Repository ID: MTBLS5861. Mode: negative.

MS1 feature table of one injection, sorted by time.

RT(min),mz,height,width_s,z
9.07,884.311,4.3e4,8,-
9.07,965.523,4.0e4,10,1
9.07,884.938,3.4e4,8,-
9.07,884.835,3.4e4,8,1
9.07,884.241,3.2e4,7,-
9.07,885.006,3.0e4,7,-
9.07,885.074,2.6e4,7,-
9.07,884.870,2.6e4,8,-
9.07,818.539,2.6e4,8,-
9.07,884.069,2.6e4,7,3
9.07,785.520,2.5e4,7,-
9.07,721.497,2.0e4,15,-
9.07,884.971,2.0e4,7,-
9.07,984.607,1.4e4,7,-
9.07,884.000,1.3e4,12,-
9.07,886.616,1.3e4,10,-
9.07,886.656,1.1e4,7,-
9.10,773.538,7.4e4,11,1
9.12,823.090,9.1e4,10,-
9.12,801.946,1.9e4,10,2
9.12,800.528,1.8e4,8,-
9.12,838.076,1.0e4,8,-
9.15,823.225,2.1e5,10,1
9.15,824.063,2.0e5,10,3
9.15,823.359,1.9e5,10,1
9.15,823.993,1.7e5,8,1
9.15,823.157,1.6e5,10,1
9.15,823.192,1.6e5,10,1
9.15,823.118,1.5e5,10,-
9.15,824.126,1.5e5,10,1
9.15,824.299,1.2e5,10,2
9.15,824.476,1.2e5,10,3
9.15,825.600,1.1e5,10,-
9.15,824.869,9.8e4,10,1
9.15,825.068,9.5e4,10,1
9.15,824.933,8.3e4,10,3
9.15,742.585,8.2e4,8,1
9.15,824.898,8.1e4,10,3
9.15,825.106,7.4e4,10,3
9.15,825.760,6.4e4,10,1
9.15,825.931,5.2e4,10,2
9.15,825.895,5.2e4,10,2
9.15,771.936,4.8e4,11,2
9.15,825.305,4.0e4,11,3
9.15,826.663,3.2e4,10,1
9.15,367.359,3.1e4,13,1
9.15,826.626,2.8e4,10,1
9.15,826.101,2.5e4,8,3
9.15,826.268,2.3e4,8,2
9.15,826.800,2.1e4,8,1
9.15,826.236,2.0e4,10,2
9.15,828.011,1.7e4,7,-
9.15,827.139,1.5e4,8,-
9.15,827.904,1.1e4,7,-
9.15,827.276,1.1e4,8,1
9.18,824.094,1.2e5,7,3
9.18,824.334,1.2e5,10,3
9.18,824.968,9.5e4,10,1
9.18,364.126,9.4e4,61,1
9.18,825.695,6.5e4,8,1
9.18,825.407,4.5e4,10,1
9.18,826.341,2.7e4,10,2
9.18,826.938,2.1e4,8,-
9.18,765.487,2.0e4,10,1
9.18,827.003,1.9e4,8,-
9.18,739.545,1.6e4,7,-
9.18,827.106,1.5e4,8,1
9.21,790.564,9.5e4,10,1
9.21,580.534,3.8e4,11,1
9.21,424.147,1.9e4,66,-
9.21,674.517,1.8e4,7,-
9.21,936.581,1.4e4,8,-
9.21,932.864,1.3e4,13,2
9.21,867.544,1.1e4,15,-
9.21,932.302,1.1e4,13,2
9.21,932.402,1.1e4,10,2
9.21,933.112,1.1e4,10,2
9.21,932.827,1.0e4,11,2
9.21,828.450,1.0e4,8,-
9.23,1179.745,4.4e4,10,1
9.23,871.540,4.1e4,12,1
9.23,592.570,2.8e4,20,1
9.23,931.554,2.0e4,11,2
9.23,1242.671,1.3e4,7,-
9.23,652.592,1.2e4,8,-
9.23,754.625,1.1e4,11,-
9.26,726.594,5.3e4,10,1
9.26,767.549,1.9e4,12,1
9.26,1243.006,1.3e4,7,-
9.26,1112.573,1.2e4,10,-
9.26,1243.339,1.1e4,7,-
9.26,700.533,1.0e4,10,-
9.29,748.933,2.5e4,13,2
9.29,805.837,2.2e4,10,-
9.29,933.075,2.1e4,15,-
9.29,370.046,1.1e4,7,-
9.32,808.325,2.2e5,10,1
9.32,808.256,2.0e5,10,1
9.32,808.088,1.9e5,10,3
9.32,808.357,1.9e5,10,1
9.32,808.223,1.9e5,10,1
9.32,808.993,1.6e5,10,1
9.32,809.093,1.5e5,10,1
9.32,809.026,1.4e5,10,1
9.32,809.161,1.2e5,12,-
9.32,809.431,9.4e4,18,2
9.32,809.294,9.3e4,12,2
9.32,809.863,8.9e4,10,2
9.32,809.963,7.6e4,18,-
9.32,811.964,2.9e4,18,-
9.32,811.880,2.6e4,18,-
9.32,811.919,2.5e4,18,-
9.32,811.738,2.1e4,13,-
9.32,811.683,1.4e4,7,-
9.32,813.194,1.4e4,17,-
9.32,813.761,1.2e4,8,-
9.32,812.044,1.2e4,7,-
9.32,813.023,1.1e4,17,-
9.32,815.045,1.0e4,10,2
9.34,809.461,6.6e4,10,3
9.34,482.256,2.7e4,25,2
9.34,727.041,2.5e4,7,3
9.34,734.502,2.3e4,10,1
9.34,805.643,1.4e4,7,-
9.34,805.459,1.1e4,10,-
9.34,813.718,1.0e4,7,-
9.37,848.562,6.7e4,17,1
9.37,1091.065,5.5e4,8,2
9.37,695.470,5.1e4,8,1
9.37,968.605,4.8e4,10,1
9.37,736.497,4.5e4,8,-
9.37,760.565,3.1e4,5,-
9.37,826.680,2.1e4,13,-
9.37,869.560,1.8e4,10,-
9.37,403.359,1.5e4,7,-
9.37,764.530,1.5e4,12,-
9.40,832.566,1.4e5,12,1
9.40,564.539,7.7e4,26,1
9.40,810.402,7.5e4,17,3
9.40,810.131,6.4e4,20,-
9.40,810.196,3.8e4,12,-
9.40,673.485,3.4e4,8,1
9.40,624.560,2.6e4,59,1
9.40,874.577,1.8e4,15,1
9.40,671.470,1.6e4,8,-
9.40,248.974,1.3e4,85,-
9.40,813.339,1.2e4,15,3
9.43,358.243,1.7e5,8,1
9.43,271.211,1.4e5,8,1
9.43,810.445,7.7e4,8,1
9.43,340.233,7.5e4,8,-
9.43,811.034,7.1e4,12,-
9.43,844.551,6.4e4,10,-
9.43,747.568,4.8e4,7,-
9.43,747.597,3.3e4,7,-
9.43,843.536,3.2e4,12,-
9.43,306.245,2.8e4,7,-
9.43,296.243,2.2e4,7,-
9.43,813.249,1.5e4,17,1
9.43,812.981,1.5e4,17,-
9.43,812.288,1.4e4,15,2
9.43,812.422,1.3e4,18,3
9.43,813.294,1.0e4,17,1
9.45,809.690,2.1e5,13,-
9.45,810.693,1.9e5,10,1
9.45,809.837,1.1e5,17,2
9.45,858.582,9.8e4,12,1
9.45,819.535,8.4e4,13,-
9.45,810.270,6.7e4,18,2
9.45,810.906,6.5e4,17,2
9.45,810.169,6.1e4,18,1
9.45,810.303,5.9e4,18,2
9.45,699.501,5.3e4,12,1
9.45,835.112,4.6e4,10,1
9.45,811.285,3.7e4,10,2
9.45,811.819,3.2e4,17,1
9.45,811.319,2.9e4,7,3
9.45,811.248,2.6e4,8,2
9.45,808.911,2.6e4,8,-
9.45,838.649,2.0e4,13,-
9.45,812.056,1.9e4,8,3
9.45,812.018,1.9e4,18,-
9.45,812.926,1.2e4,15,-
9.45,812.885,1.1e4,17,2
9.45,813.063,1.0e4,15,3
9.48,808.807,2.2e5,10,-
9.48,834.822,8.3e4,7,2
9.48,810.076,7.1e4,7,1
9.48,836.436,6.4e4,7,1
9.48,836.381,6.3e4,8,3
9.48,839.556,5.6e4,15,-
9.48,835.284,5.6e4,10,2
9.48,835.352,4.7e4,12,2
9.48,835.924,4.5e4,12,1
9.48,809.205,4.5e4,8,-
9.48,836.060,4.2e4,12,1
9.48,836.824,3.8e4,12,1
9.48,836.191,3.8e4,12,2
9.48,835.991,3.7e4,12,3
9.48,835.958,3.6e4,10,3
9.48,835.149,3.5e4,10,1
9.48,836.024,3.5e4,12,1
9.48,835.049,3.5e4,10,3
9.48,835.449,3.4e4,12,3
9.48,836.258,3.2e4,12,2
9.48,837.660,2.9e4,13,-
9.48,934.460,2.9e4,13,1
9.48,836.096,2.6e4,10,1
9.48,836.963,2.5e4,12,3
9.48,811.146,2.1e4,7,1
9.48,837.344,2.0e4,15,1
9.48,834.987,2.0e4,10,-
9.48,835.016,1.8e4,10,-
9.48,837.974,1.7e4,11,-
9.48,837.901,1.6e4,10,-
9.48,837.800,1.6e4,10,-
9.48,837.871,1.4e4,7,1
9.48,838.041,1.4e4,7,-
9.48,837.231,1.3e4,13,2
9.48,838.076,1.3e4,10,-
9.48,856.516,1.2e4,13,1
9.48,838.181,1.1e4,8,-
9.48,837.415,1.1e4,13,1
9.48,622.491,1.1e4,8,-
9.51,781.518,1.1e5,11,1
9.51,809.371,4.3e4,7,-
9.51,836.891,2.7e4,12,2
9.51,835.086,2.2e4,10,3
9.51,938.509,1.3e4,18,2
9.54,886.919,4.8e4,15,1
9.54,887.408,3.5e4,15,3
9.54,868.588,3.4e4,11,1
9.54,810.781,2.5e4,5,3
9.54,888.413,1.6e4,13,3
9.54,86.024,1.4e4,13,-
9.54,112.040,1.2e4,23,-
9.56,761.586,7.3e4,11,1
9.56,886.146,6.6e4,15,3
9.56,687.548,6.4e4,11,1
9.56,887.718,5.4e4,15,-
9.56,886.990,4.6e4,15,1
9.56,887.437,3.7e4,15,1
9.56,860.550,3.6e4,18,-
9.56,886.020,3.3e4,15,3
9.56,900.591,2.7e4,18,1
9.56,888.305,2.3e4,11,2
9.59,764.548,1.1e5,10,1
9.59,885.897,1.0e5,11,2
9.59,886.328,9.3e4,15,1
9.59,886.956,6.9e4,15,1
9.59,886.259,6.5e4,15,1
9.59,887.091,6.0e4,15,1
9.59,887.025,5.8e4,15,1
9.59,887.477,5.7e4,15,1
9.59,886.189,5.6e4,15,1
9.59,690.512,5.6e4,11,1
9.59,886.226,5.4e4,15,1
9.59,887.056,4.8e4,15,1
9.59,887.372,4.7e4,15,-
9.59,886.085,4.6e4,15,3
9.59,887.160,3.6e4,15,1
9.59,887.131,3.5e4,15,1
9.59,894.602,3.1e4,15,1
9.59,886.117,2.8e4,13,-
9.59,887.890,2.8e4,15,1
9.59,887.302,2.2e4,15,-
9.59,970.619,2.0e4,11,1
9.59,885.312,1.9e4,11,-
9.59,581.312,1.1e4,11,-
9.59,889.171,1.1e4,11,-
9.62,985.481,1.5e5,11,1
9.62,906.638,1.3e5,13,1
9.62,892.586,5.0e4,10,1
9.62,184.062,4.1e4,31,-
9.62,889.690,1.6e4,15,-
9.62,920.619,1.2e4,11,-
9.64,884.598,9.5e4,15,-
9.64,202.072,7.7e4,43,1
9.64,262.094,4.0e4,29,-
9.64,835.685,2.7e4,6,-
9.64,154.051,2.5e4,31,-
9.64,166.051,1.9e4,49,-
9.64,179.056,1.9e4,46,-
9.64,882.621,1.2e4,20,-
9.64,852.678,1.1e4,6,-
9.67,787.601,2.1e5,10,1
9.67,713.564,1.6e5,10,1
9.67,773.538,9.0e4,13,-
9.67,610.490,8.8e4,11,1
9.67,606.549,5.5e4,21,1
9.67,546.528,4.9e4,23,1
9.67,221.067,3.9e4,21,-
9.67,796.657,3.7e4,10,-
9.67,516.517,3.1e4,28,1
9.67,722.621,2.9e4,8,1
9.67,834.684,2.7e4,8,-
9.67,544.512,2.5e4,59,1
9.67,323.099,2.1e4,34,-
9.67,1098.072,1.8e4,10,2
9.67,574.559,1.6e4,26,-
9.67,161.045,1.3e4,57,-
9.67,910.460,1.2e4,11,-
9.67,884.701,1.2e4,8,-
9.67,383.354,1.1e4,56,-
9.67,645.453,1.1e4,6,-
9.70,911.570,1.9e5,10,1
9.70,716.527,1.7e5,11,1
9.70,723.501,7.3e4,13,1
9.70,797.656,3.8e4,8,-
9.70,810.613,3.7e4,10,1
9.70,740.572,2.5e4,11,1
9.70,312.872,2.3e4,46,-
9.70,721.488,2.0e4,15,1
9.70,634.581,1.9e4,21,1
9.70,312.896,1.7e4,47,-
9.70,313.826,1.7e4,49,-
9.70,897.465,1.6e4,6,-
9.70,697.484,1.5e4,16,-
9.70,505.377,1.3e4,16,-
9.70,883.539,1.2e4,11,1
9.70,642.490,1.1e4,6,-
9.70,312.915,1.1e4,15,-
9.73,849.554,9.5e4,16,-
9.73,845.551,9.0e4,8,1
9.73,744.523,8.3e4,8,1
9.73,698.561,6.8e4,8,1
9.73,754.543,6.0e4,8,1
9.73,801.565,4.1e4,10,1
9.73,750.528,4.1e4,10,1
9.73,797.586,3.7e4,7,-
9.73,644.505,3.6e4,13,1
9.73,735.522,3.5e4,8,-
9.73,864.664,3.3e4,8,-
9.73,805.566,1.9e4,16,-
9.73,315.042,1.5e4,15,-
9.73,805.510,1.4e4,10,-
9.73,719.470,1.4e4,8,-
9.73,758.582,1.2e4,7,-
9.73,705.490,1.2e4,10,-
9.73,833.553,1.2e4,10,-
9.73,343.996,1.1e4,10,-
9.75,647.469,1.8e5,13,1
9.75,828.559,1.3e5,10,1
9.75,892.629,6.1e4,13,-
9.75,780.559,5.2e4,10,1
9.75,864.630,5.1e4,8,1
9.75,872.595,4.3e4,11,1
9.75,864.701,3.3e4,8,1
9.75,864.732,2.3e4,7,-
9.75,912.613,2.3e4,7,-
9.75,893.563,2.2e4,8,1
9.75,687.500,2.1e4,7,-
9.75,790.664,1.6e4,8,-
9.75,875.573,1.3e4,10,-
9.78,818.539,1.1e5,11,-
9.78,852.159,7.8e4,10,3
9.78,852.087,7.5e4,10,1
9.78,852.434,6.8e4,10,2
9.78,850.373,2.9e4,8,-
9.78,853.503,2.8e4,8,3
9.81,823.531,1.6e5,8,1
9.81,851.369,1.3e5,10,3
9.81,851.299,1.1e5,10,1
9.81,851.334,1.1e5,10,1
9.81,851.267,1.0e5,8,1
9.81,851.976,1.0e5,10,2
9.81,851.402,9.2e4,10,2
9.81,851.233,8.3e4,10,1
9.81,851.197,7.9e4,10,1
9.81,851.157,7.8e4,10,-
9.81,852.018,7.5e4,10,1
9.81,852.048,7.0e4,10,1
9.81,851.094,6.2e4,10,3
9.81,852.365,5.8e4,10,3
9.81,851.127,4.9e4,10,-
9.81,852.124,4.7e4,10,-
9.81,853.126,4.4e4,10,2
9.81,853.364,4.1e4,10,3
9.81,853.734,3.9e4,7,-
9.81,853.158,3.8e4,10,2
9.81,853.471,3.6e4,7,3
9.81,688.497,3.2e4,13,1
9.81,853.983,3.1e4,8,-
9.81,853.949,2.4e4,8,-
9.81,853.434,2.2e4,10,3
9.81,854.125,1.7e4,7,-
9.81,854.538,1.6e4,7,-
9.81,854.157,1.5e4,7,3
9.81,854.678,1.5e4,7,-
9.81,854.364,1.5e4,7,-
9.81,854.465,1.3e4,7,-
9.81,854.400,1.2e4,7,-
9.81,854.641,1.2e4,7,-
9.83,890.596,1.7e5,11,1
9.83,770.524,5.2e4,8,1
9.83,895.575,1.9e4,15,1
9.83,876.816,1.2e4,6,-
9.86,848.552,5.6e4,16,-
9.86,804.561,3.2e4,20,-
9.86,840.663,1.9e4,10,-
